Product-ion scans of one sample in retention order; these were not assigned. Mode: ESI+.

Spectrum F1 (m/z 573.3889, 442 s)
strong (>30%): 573.3968
medium (5-30%): 571.4113 570.5362 570.3128 555.4056 535.2162 497.2912 476.7603 464.2448 456.9192 392.1545 387.3528 377.1924 312.7754 291.1757 275.1643 250.2158 250.1654 221.1674 194.1604 185.1107 171.9723

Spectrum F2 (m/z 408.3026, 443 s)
strong (>30%): 250.1817 178.1252
medium (5-30%): 405.2447 360.2430 311.1579 294.0591 292.1441 251.1754 236.1596 235.1330 226.1559 210.1343 206.1445 199.1309 192.1325 176.1023 161.1313 150.0898 136.0661 121.0430 109.0471 91.0921

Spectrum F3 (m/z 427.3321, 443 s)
strong (>30%): 427.3359
medium (5-30%): 368.1778 326.1611 311.6637 311.2808 310.0705 303.8286 292.8623 289.1140 287.0803 261.2563 260.8222 252.1586 245.1629 237.1087 211.1136 199.0944 197.1306 190.8931 171.9851 170.9947 121.0736

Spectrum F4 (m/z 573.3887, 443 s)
strong (>30%): 573.3951 310.3193
medium (5-30%): 571.4058 571.3440 545.3983 536.2797 536.2106 503.3434 501.9735 500.5831 496.2374 495.3511 470.9583 397.8106 387.9245 370.3503 296.2338 225.0767 184.8911 161.1338 155.0702 125.1658

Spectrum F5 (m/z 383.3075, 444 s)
strong (>30%): 383.3105 327.2042 325.1552 277.1516 270.0439 205.1012 196.1146 187.9755 181.0840 160.0768 48.0564
medium (5-30%): 338.2516 310.1895 193.0688

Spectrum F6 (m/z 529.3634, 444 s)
strong (>30%): 529.3708
medium (5-30%): 526.8082 514.0811 504.0400 495.5634 456.9779 392.9622 388.6577 358.1455 304.1720 270.1846 235.1787 232.1787 229.0745 197.0243 192.1463 184.8964 167.9914 158.9632 111.1144 110.0261 98.0571

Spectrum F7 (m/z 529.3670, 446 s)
strong (>30%): 529.3718 118.0746
medium (5-30%): 527.4294 527.2939 487.1812 458.2045 428.2730 354.0519 351.1293 342.2537 312.8561 262.1451 260.1381 243.1663 242.8498 232.0546 211.1657 200.8701 184.8986 158.9558 158.0963 157.0819

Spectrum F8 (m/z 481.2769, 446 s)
strong (>30%): 478.3170 478.0341 467.4146 441.7392 426.9930 425.1976 422.2518 395.2306 382.2184 382.1912 381.7866 367.3535 363.0213 348.1891 315.2546 282.9541 213.9194 199.1226 187.1225 172.1236 158.9659 147.1052

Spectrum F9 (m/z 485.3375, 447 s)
strong (>30%): 485.3390
medium (5-30%): 387.1176 372.2643 334.1936 326.7726 316.2626 272.2368 268.0332 263.1645 245.0976 228.2110 214.1553 193.0497 189.1537 173.1383 171.9409 167.1105 148.9432 137.1254 101.0939 97.9174 95.0863

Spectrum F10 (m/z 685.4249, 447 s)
strong (>30%): 685.4307
medium (5-30%): 683.4214 601.3093 576.3745 525.2938 454.0558 444.7774 396.7793 389.2509 342.7805 325.1448 306.1194 305.2633 301.2842 241.1099 223.0657 219.1650 219.1001 202.1816 173.0676 133.9801 131.0725

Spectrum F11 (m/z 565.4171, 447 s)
strong (>30%): 565.4137 563.4916 563.3674 535.3356
medium (5-30%): 563.2757 562.7279 562.3638 481.2599 463.9443 422.1783 397.2275 381.3202 349.1778 281.7969 274.8407 273.9604 207.0586 187.0646 166.0957 149.1278 129.0500 106.0727

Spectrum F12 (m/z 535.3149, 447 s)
strong (>30%): 507.1196 505.2970 494.3507 481.2824 479.2578 421.1361 381.7906 369.1411 331.2058 318.7878 312.1806 284.1574 280.9622 214.0854 214.0592 213.0819 205.0815 204.1373 177.1181 173.1618 128.9551 115.9603

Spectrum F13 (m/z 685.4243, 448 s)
strong (>30%): 685.4332
medium (5-30%): 661.5237 482.2778 427.2729 427.2400 422.7511 409.2443 389.2745 374.2177 369.2023 363.2376 249.1620 246.9864 232.0971 214.1582 200.1407 184.8851 175.1298 148.9310 129.9810 128.0571 80.0420

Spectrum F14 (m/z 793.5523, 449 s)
strong (>30%): 793.5540
medium (5-30%): 789.6082 786.7528 747.5383 743.4787 711.5596 711.4374 706.9532 693.4757 680.4290 612.0997 569.7755 569.3622 531.1853 475.6699 441.8147 394.1813 384.8692 284.8120 262.8514 150.0919 147.0400

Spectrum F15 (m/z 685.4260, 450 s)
strong (>30%): 685.4354
medium (5-30%): 683.4375 683.4041 648.3766 645.3646 626.3684 621.4139 597.3380 537.3451 516.8470 505.3684 410.9099 384.1469 381.2928 325.2129 290.1574 241.1438 222.1213 175.1317 156.9422 133.0854 101.0579

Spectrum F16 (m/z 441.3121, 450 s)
strong (>30%): 441.3180 400.2837 355.1620 275.1871 211.0992 175.0000
medium (5-30%): 438.7824 354.7000 342.2426 341.7898 312.1769 310.9614 308.2892 294.8789 258.8524 240.1619 222.8725 215.0883 197.1334 150.9660 135.1159 103.9576

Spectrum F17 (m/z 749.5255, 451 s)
strong (>30%): 746.9340 711.3510 709.3956 693.4439 693.3286 688.4476 612.2225 476.3123 397.7472 390.2763 385.2339 335.0674 326.0893 313.1377 252.8766 252.0860 251.0915 238.1366 217.0997 215.0737 174.0928 139.9192

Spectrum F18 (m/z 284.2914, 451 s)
strong (>30%): 284.2939
medium (5-30%): 242.2515 227.1148 225.9016 223.0032 220.8654 212.1136 198.1239 197.1279 191.0747 184.1115 181.0868 172.1706 170.0884 166.0700 158.1538 143.0847 139.1128 127.1308 117.1141 107.0878 102.0889

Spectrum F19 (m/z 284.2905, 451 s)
strong (>30%): 284.2920
medium (5-30%): 273.1830 269.2104 266.2891 240.1678 220.0435 218.0639 212.1470 200.2022 199.1307 197.1136 190.0791 170.0900 158.1586 138.1261 135.0556 119.0822 116.1059 116.0480 109.1011 107.0856 56.8925

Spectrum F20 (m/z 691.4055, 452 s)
strong (>30%): 691.4128
medium (5-30%): 673.2302 668.8940 656.9487 609.3048 584.3906 563.3533 540.4771 419.2015 404.2472 385.2254 362.1907 335.8944 323.1089 313.2042 219.1793 217.1127 214.1258 184.8990 175.1262 172.0842 107.9627

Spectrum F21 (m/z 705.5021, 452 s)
strong (>30%): 705.5034
medium (5-30%): 703.4529 702.4925 701.9493 661.4473 622.4882 605.5767 583.3951 534.4279 533.8160 532.0103 466.3904 391.2436 349.2739 346.8009 293.1720 254.1534 236.1440 224.1040 187.0651 169.0455 107.9710

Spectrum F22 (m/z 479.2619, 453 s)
strong (>30%): 479.2679
medium (5-30%): 477.5766 452.7963 439.4825 408.2468 389.3287 387.3793 376.3184 364.4138 363.1649 355.0670 346.8936 307.1296 306.9971 291.1750 277.7847 269.8803 252.0698 235.1389 234.1602 193.1434 190.8654

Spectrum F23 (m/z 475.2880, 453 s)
strong (>30%): 401.2201 363.1673 307.1104 251.0456
medium (5-30%): 473.3438 457.3138 390.7281 364.1785 345.1544 308.1079 294.1407 289.0978 275.3255 252.0553 229.8643 221.8749 203.9682 196.0922 195.0595 184.8953 183.0821 147.1170

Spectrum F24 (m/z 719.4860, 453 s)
strong (>30%): 719.4861
medium (5-30%): 717.5626 717.3198 716.5577 713.9867 520.2501 479.2526 465.3035 435.9472 363.1763 351.1772 335.1689 335.0487 311.1505 302.8577 288.1635 275.1174 249.1050 234.1115 226.9597 151.0710 131.8322

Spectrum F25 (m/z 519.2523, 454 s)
strong (>30%): 519.2538 480.2709 479.2663
medium (5-30%): 517.5072 517.3738 499.3009 481.2712 475.2740 473.1459 422.9877 401.2275 376.3454 338.2440 302.1549 290.2892 267.7754 264.8781 256.8928 221.1373 198.9707 129.0498 98.9737

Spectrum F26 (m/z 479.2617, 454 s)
strong (>30%): 479.2660
medium (5-30%): 467.9141 418.2493 414.4926 413.0796 409.0321 369.8030 365.4259 365.1672 308.1035 307.1105 294.1549 267.2420 253.0553 251.0490 233.0259 188.1040 147.0666 142.0628 134.0331 133.9962 95.0861

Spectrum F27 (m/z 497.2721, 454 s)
strong (>30%): 497.2759 441.2183
medium (5-30%): 495.3603 494.5645 490.6008 435.2377 399.2055 357.8710 357.7355 323.2849 312.6802 290.7987 286.9726 278.7946 256.2269 250.8489 229.0778 217.2128 200.2026 179.1104 143.0181 132.9936

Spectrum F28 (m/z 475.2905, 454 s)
strong (>30%): 307.1078 251.0458
medium (5-30%): 402.2157 401.2607 401.2244 390.0327 364.1725 363.1682 349.8625 345.1577 333.1938 308.1074 289.1059 254.7349 252.0450 227.0999 176.0681 153.0653 147.1221 144.8879 120.1011 78.8887

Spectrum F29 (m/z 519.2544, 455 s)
strong (>30%): 519.2620
medium (5-30%): 517.3940 517.3600 516.3632 503.2277 481.2774 480.2733 479.2661 444.3997 429.7408 401.2641 393.1837 385.9633 374.0021 363.1693 309.1111 308.1146 298.1280 266.2506 259.1728 251.0451 184.8777

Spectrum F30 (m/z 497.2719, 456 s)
strong (>30%): 497.2788
medium (5-30%): 489.8652 459.2409 443.2009 442.2628 441.2126 385.1596 369.8262 369.1873 292.3078 291.1214 256.2335 245.2093 244.7956 244.0892 235.0448 226.1293 207.1017 147.1174 112.1240 109.1055 107.0694

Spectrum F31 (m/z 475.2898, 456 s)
strong (>30%): 307.1080 251.0468
medium (5-30%): 473.3432 457.4044 364.1762 363.1709 308.1188 269.0590 253.0562 252.1969 252.0468 187.0275 175.0108 162.8236 161.1283 148.1161 147.1179 144.0578 140.9383 119.0825 109.1013 84.0787

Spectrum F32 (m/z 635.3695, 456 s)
strong (>30%): 635.3686 633.4263 632.4417 575.3524 464.2417 381.2233 269.1005 251.0916 233.0822 215.0594 211.1008 205.0888
medium (5-30%): 577.3597 574.6751 519.2645 515.3022 347.1558 325.1596 223.0888 187.0708 147.0884 127.0838

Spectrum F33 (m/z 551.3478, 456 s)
strong (>30%): 549.3372 437.2160 225.0771
medium (5-30%): 490.3109 439.2284 433.2508 377.1937 357.2503 339.1204 336.8699 327.1148 226.0904 210.0798 207.0554 196.1680 189.0542 185.0797 179.0692 171.0574 161.0579 153.0939 133.0281

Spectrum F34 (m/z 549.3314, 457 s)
strong (>30%): 489.3185 437.2132 377.1925 225.0730 207.0658 179.0710 161.0578 133.0618
medium (5-30%): 491.3453 490.3151 438.2242 281.1394 226.0807 197.0827 190.0913 189.0556 185.0838 151.0729 139.0738 135.0825 134.1024 121.9427

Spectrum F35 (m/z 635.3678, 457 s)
strong (>30%): 635.3718 633.4342 632.4460 632.4047 576.3655 575.3478 519.2916 515.3352 463.2262 404.2036 403.2104 325.1612 269.1017 252.0941 251.0892 233.0782 205.0854 189.0917 187.0756 177.0907 147.0789 109.0619

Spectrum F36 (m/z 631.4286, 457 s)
strong (>30%): 631.4379
medium (5-30%): 629.4196 569.3983 521.2828 435.2715 305.1699 281.6938 280.1526 269.1008 249.1121 226.9529 223.0938 219.1034 209.1290 209.0456 207.1076 187.0785 183.0692 177.0945 159.0831 129.9880 106.8512

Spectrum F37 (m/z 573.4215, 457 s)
strong (>30%): 571.4465 570.6008 570.3586 537.2236 535.2346 521.2283 519.2019 505.2664 504.1888 481.1561 479.1496 473.8057 462.2917 462.0563 457.2812 342.0568 315.1420 305.1630 291.0876 286.1643 242.1931 234.0817

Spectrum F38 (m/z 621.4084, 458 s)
strong (>30%): 619.4661 619.4142 619.3740 578.4319 577.3936 563.3427 537.2169 469.6514 453.2552 431.0255 421.2143 409.1574 391.7372 389.2436 340.3569 340.1586 277.1325 259.9331 240.9619 215.0916 206.1063 140.0843

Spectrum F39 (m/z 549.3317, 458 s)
strong (>30%): 549.3382 489.3158 225.0745 207.0640 189.0562 179.0685 161.0600 151.0764 133.0648
medium (5-30%): 547.4135 546.3971 490.3187 437.2094 378.1887 377.1961 226.0804 201.0852 184.8968 167.0720 147.0425 135.0432 105.0686

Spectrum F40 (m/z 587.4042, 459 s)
strong (>30%): 587.4096
medium (5-30%): 585.3547 584.4444 549.4131 537.3687 535.2300 531.4838 519.2707 503.3306 482.4048 431.2814 399.2136 351.7042 346.1534 329.2204 263.1130 246.0366 236.9742 226.9561 199.1059 138.0329 107.0034

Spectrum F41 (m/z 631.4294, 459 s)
strong (>30%): 629.3764 593.4484 575.3861 572.3792 520.2806 520.2468 359.0808 358.9753 357.0696 355.0696 353.2063 339.2229 317.6554 307.1443 251.0855 244.1265 210.0913 200.1098 187.0737 177.0917 144.0722 133.1016

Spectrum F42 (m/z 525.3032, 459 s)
strong (>30%): 525.3079 523.5889 523.3809 507.2858 458.3796 406.4120 342.7844 275.1129 245.2006 225.0729 197.0833 192.1218 189.0505 184.9861 179.0702 172.1133 161.8068 161.0547 155.0654 151.0860 143.0134 134.1046

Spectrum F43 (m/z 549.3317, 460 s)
strong (>30%): 549.3369 489.3192 437.2094 377.1835 225.0740 207.0647 189.0507 185.0841 183.0663 179.0680 167.0692 161.0595 139.0762 133.0634
medium (5-30%): 546.3722 491.3265 439.2291 434.2513 253.1360 165.0569 149.0588 121.0609

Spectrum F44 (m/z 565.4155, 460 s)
strong (>30%): 563.3710 525.3040 482.3846 392.2371 370.2575 292.1846 289.8012 284.2811 258.1306 243.0915 181.1536 121.0626
medium (5-30%): 498.3764 289.0664 242.9488 241.1157 240.2727 212.1201 180.1504 157.0466 150.0868 65.0167

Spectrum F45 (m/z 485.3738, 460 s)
strong (>30%): 467.0656 460.3751 429.3359 419.1161 409.2328 403.6912 398.7198 383.7955 378.8478 361.2634 358.7520 334.2259 305.2073 289.1646 224.8735 198.1209 195.1319 152.1494 147.9995 142.0294 107.9689
medium (5-30%): 282.9537

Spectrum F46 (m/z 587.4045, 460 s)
strong (>30%): 585.6858 585.4554 584.3743 519.2559 472.2416 460.2299 447.3368 436.7913 422.3167 413.2933 401.2196 399.0339 391.2752 338.8008 335.2091 271.0391 252.9871 250.8800 243.1257 232.0846 219.1642 127.1441

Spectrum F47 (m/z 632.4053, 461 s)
strong (>30%): 632.4081 630.4053 629.4084 576.9089 573.3846 460.2693 308.1422 293.1718 266.1383 251.0923 207.1013 171.0831 161.0629
medium (5-30%): 614.4252 565.4085 524.2712 358.1491 309.1736 220.1336 206.0857 178.8704 158.9657

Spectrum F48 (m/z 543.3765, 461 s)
strong (>30%): 541.4050 516.2765 514.5955 482.3923 434.2368 370.2691 283.1547 258.1225 256.1300 238.2132 227.0845 225.0794 213.0961 191.1075 185.0778 183.0687 174.0732 167.0665 165.0915 155.9934 117.0192 71.9133

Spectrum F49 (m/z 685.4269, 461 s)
strong (>30%): 685.4362
medium (5-30%): 683.4503 682.4877 677.4469 641.4371 593.4653 570.1414 551.3412 503.2366 496.3398 462.2782 461.3970 429.2788 409.7812 370.2203 363.0328 319.2536 255.2402 245.1537 229.1109 201.1641 128.9574

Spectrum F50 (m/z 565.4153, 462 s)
strong (>30%): 563.3736 485.2371 258.1265 211.1455
medium (5-30%): 563.8380 525.4438 506.3848 482.4133 463.3144 452.2636 391.2050 384.2524 369.2100 307.2348 251.0412 226.9514 221.1140 189.9429 184.8831 165.0917 144.0506 127.1062

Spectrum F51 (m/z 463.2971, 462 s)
strong (>30%): 463.3021 351.1737
medium (5-30%): 409.2052 407.2487 352.1870 331.2058 316.1777 287.1749 273.1341 253.1078 252.0766 251.0755 251.0380 227.1509 227.0399 207.8843 184.8922 178.0889 177.0863 135.1163 124.0904 91.0561

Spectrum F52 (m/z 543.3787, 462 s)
strong (>30%): 539.7009 498.2883 488.3418 456.2469 432.1248 359.3938 328.2350 314.1777 304.1169 264.1276 258.1293 225.0768 200.1575 184.8861 177.1128 176.1473 169.0846 150.1163 143.0157 132.9890 121.1022 110.0555

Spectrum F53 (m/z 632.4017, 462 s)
strong (>30%): 632.4048 630.4078 572.3955 463.3073 362.0285 360.0205 326.1660 325.1685 320.3320 307.1720 283.0479 281.0657 251.1326 243.9616 225.0410 177.0943 151.8944 140.0865 137.0547 129.9833 126.0894 107.9774

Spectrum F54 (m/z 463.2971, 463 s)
strong (>30%): 460.3297 407.2342 353.1931 352.1699 351.1742 253.0909 251.0784 157.0458 148.0218
medium (5-30%): 425.2847 299.1191 296.1215 295.1052 294.1452 250.9313 233.1023 208.1172 187.1202 176.9966 158.0491 105.0709 96.1179

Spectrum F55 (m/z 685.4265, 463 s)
strong (>30%): 685.4358
medium (5-30%): 683.4184 618.1974 608.4182 599.3403 597.3204 583.5270 537.4986 519.2583 512.6576 484.1557 463.1053 427.1173 399.3136 357.1510 302.1457 200.1495 149.0479 131.1138 131.0682 122.0944 107.9714

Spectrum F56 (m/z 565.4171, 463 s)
strong (>30%): 565.4244 563.3766 124.0840
medium (5-30%): 563.8533 562.4387 560.1210 551.4451 530.3929 503.3402 440.2564 391.2275 385.0690 308.2130 307.2110 242.8628 223.1613 221.1559 219.2037 201.1560 197.0795 122.1003 119.0868

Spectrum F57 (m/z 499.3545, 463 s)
strong (>30%): 497.3384 497.2634 460.3510 459.3056 431.2779 427.8169 425.2314 419.9369 349.1822 333.1835 329.1847 322.0484 281.7073 272.3228 240.0730 223.0966 207.0991 184.8835 183.0612 182.9024 143.8837 121.0805

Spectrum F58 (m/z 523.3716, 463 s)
strong (>30%): 523.3787 184.8900
medium (5-30%): 521.3694 520.2566 505.2443 465.2881 463.3067 436.2273 435.3174 283.2595 280.2993 253.8752 240.9744 236.1296 235.0543 234.9383 224.8802 190.1106 189.0446 165.1943 161.0913 135.9551

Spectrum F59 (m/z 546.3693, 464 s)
strong (>30%): 544.4877 544.3977 489.3104 435.9903 434.2682 432.2346 422.7437 357.1604 295.9058 200.0735 185.0784 183.0685 163.1485 161.0623 155.0607 154.0091 143.0183 135.1162 111.1274 105.0688 91.0847 85.0506

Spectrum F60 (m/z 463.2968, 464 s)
strong (>30%): 463.3023 251.0814 141.0578
medium (5-30%): 460.3351 420.2753 374.0411 365.2286 351.1764 346.2092 336.1996 335.6621 252.0827 235.0908 235.0603 207.8329 199.0977 168.9839 163.1032 156.0561 152.9562 126.1388 98.0732

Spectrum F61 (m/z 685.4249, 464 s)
strong (>30%): 683.4732 683.4299 683.3561 682.7526 670.9104 667.7539 651.4020 642.4062 567.3765 525.0979 514.3262 475.2018 428.0720 409.2702 401.1729 385.2212 313.2088 306.2104 301.2121 257.1105 207.0647 85.9838

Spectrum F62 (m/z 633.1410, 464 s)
strong (>30%): 633.1490 631.4405
medium (5-30%): 622.5498 537.3876 522.2649 465.3338 354.3035 308.1604 293.1780 284.1472 282.0614 281.0514 249.1310 238.1279 233.0870 226.9623 218.1205 216.1379 203.0999 179.0999 125.0614 109.0598

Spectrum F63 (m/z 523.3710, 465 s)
strong (>30%): 520.3744 520.3319 436.1730 430.1458 372.2188 342.2727 341.3601 303.9577 288.2895 283.8325 271.3185 262.0972 255.2310 240.1624 204.1252 190.1160 189.0473 184.8874 159.1142 126.0270 121.0651 109.1014

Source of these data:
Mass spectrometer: maXis
Run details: run type: standard; dose: 10 µM; extract: methanol
Project: NIH Pharmacologically Active Library
